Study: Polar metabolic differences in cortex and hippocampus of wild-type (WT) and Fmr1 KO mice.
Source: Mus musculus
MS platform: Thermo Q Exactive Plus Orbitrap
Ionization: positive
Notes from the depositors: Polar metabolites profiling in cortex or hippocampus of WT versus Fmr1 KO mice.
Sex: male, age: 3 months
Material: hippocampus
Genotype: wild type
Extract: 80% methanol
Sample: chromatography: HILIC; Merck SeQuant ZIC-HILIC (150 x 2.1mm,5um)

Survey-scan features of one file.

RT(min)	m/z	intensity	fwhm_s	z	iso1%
8.84	814.232	2.3e5	8	-	-
8.87	104.076	9.3e5	15	-	-
8.87	148.042	6.4e5	7	-	-
8.87	330.072	4.7e5	18	-	-
8.87	86.064	3.7e5	11	-	-
8.87	399.129	3.5e5	11	-	-
8.89	561.082	1.0e6	23	-	-
8.89	813.962	4.1e5	11	-	-
8.89	743.143	2.4e5	21	-	-
8.89	814.325	2.3e5	7	-	-
8.91	178.123	8.8e5	44	-	-
8.91	104.107	7.9e5	21	-	-
8.91	150.067	3.4e5	20	-	-
8.91	538.780	2.6e5	11	-	-
8.91	531.136	2.4e5	14	-	-
8.94	184.100	8.8e5	17	-	-
8.94	206.055	7.1e5	14	-	-
8.94	814.054	6.4e5	7	-	-
8.94	130.055	6.3e5	14	-	-
8.94	618.072	5.5e5	6	-	-
8.94	76.040	4.2e5	17	-	-
8.94	424.195	4.1e5	10	-	-
8.94	427.105	3.6e5	8	-	-
8.96	131.034	9.8e5	18	-	-
8.96	132.054	8.1e5	17	-	-
8.96	168.044	7.1e5	18	-	-
8.96	611.102	6.2e5	14	-	-
8.96	746.465	5.2e5	8	-	-
8.96	166.063	4.9e5	17	-	-
8.98	85.029	9.2e5	18	-	-
8.98	184.055	4.1e5	14	-	-
8.98	130.057	3.3e5	11	-	-
8.98	184.104	3.0e5	14	-	-
8.98	813.873	3.0e5	10	-	-
8.98	895.358	2.8e5	11	-	-
8.98	345.105	2.0e5	15	-	-
9.01	149.057	9.5e5	21	-	-
9.01	130.045	7.8e5	17	-	-
9.01	70.029	6.7e5	20	-	-
9.01	688.969	5.4e5	18	-	-
9.01	95.061	5.0e5	21	-	-
9.01	814.144	4.6e5	18	-	-
9.01	755.141	4.2e5	11	-	-
9.01	84.047	3.6e5	7	-	-
9.01	378.080	2.3e5	7	-	-
9.01	132.057	2.0e5	10	-	-
9.01	130.060	1.8e5	15	-	-
9.03	689.124	7.0e5	10	-	-
9.03	93.045	6.3e5	17	-	-
9.03	336.140	4.2e5	15	-	-
9.03	98.024	3.7e5	21	-	-
9.03	148.071	3.4e5	17	-	-
9.03	242.126	3.2e5	16	-	-
9.03	163.079	2.7e5	13	-	-
9.03	135.042	1.9e5	21	-	-
9.05	113.071	9.7e5	14	-	-
9.05	284.053	4.6e5	21	-	-
9.05	249.054	3.6e5	18	-	-
9.05	855.064	2.7e5	10	-	-
9.05	148.047	2.5e5	24	-	-
9.05	302.063	2.4e5	14	-	-
9.05	734.569	2.3e5	41	-	-
9.08	224.103	8.3e5	14	-	-
9.08	116.071	7.4e5	16	-	-
9.08	746.215	4.7e5	11	-	-
9.08	98.060	3.7e5	13	-	-
9.08	114.055	3.4e5	16	-	-
9.08	823.760	3.4e5	18	-	-
9.08	472.096	2.4e5	13	-	-
9.08	218.113	2.2e5	8	-	-
9.10	115.087	4.4e5	16	-	-
9.10	157.074	4.1e5	20	-	-
9.10	688.816	3.7e5	18	-	-
9.10	450.018	2.8e5	16	-	-
9.10	219.097	2.5e5	20	-	-
9.10	111.055	2.4e5	10	-	-
9.10	345.140	2.2e5	16	-	-
9.13	746.384	5.2e5	27	-	-
9.13	689.201	3.4e5	17	-	-
9.13	89.043	3.0e5	28	-	-
9.13	70.066	2.9e5	23	-	-
9.13	285.119	2.4e5	20	-	-
9.13	123.041	1.8e5	31	-	-
9.15	706.367	5.6e5	13	-	-
9.15	323.002	3.4e5	14	-	-
9.15	688.893	3.3e5	30	-	-
9.15	746.716	2.5e5	7	-	-
9.15	843.427	2.3e5	23	-	-
9.15	422.035	1.9e5	13	-	-
9.17	618.199	6.8e5	29	-	-
9.17	249.063	6.6e5	21	-	-
9.17	378.070	6.1e5	14	-	-
9.17	458.080	5.2e5	10	-	-
9.17	360.060	3.7e5	14	-	-
9.17	245.060	3.5e5	20	-	-
9.17	264.039	3.4e5	17	-	-
9.17	188.055	2.5e5	14	-	-
9.17	134.041	2.4e5	7	-	-
9.17	287.123	2.2e5	18	-	-
9.17	162.022	1.8e5	40	-	-
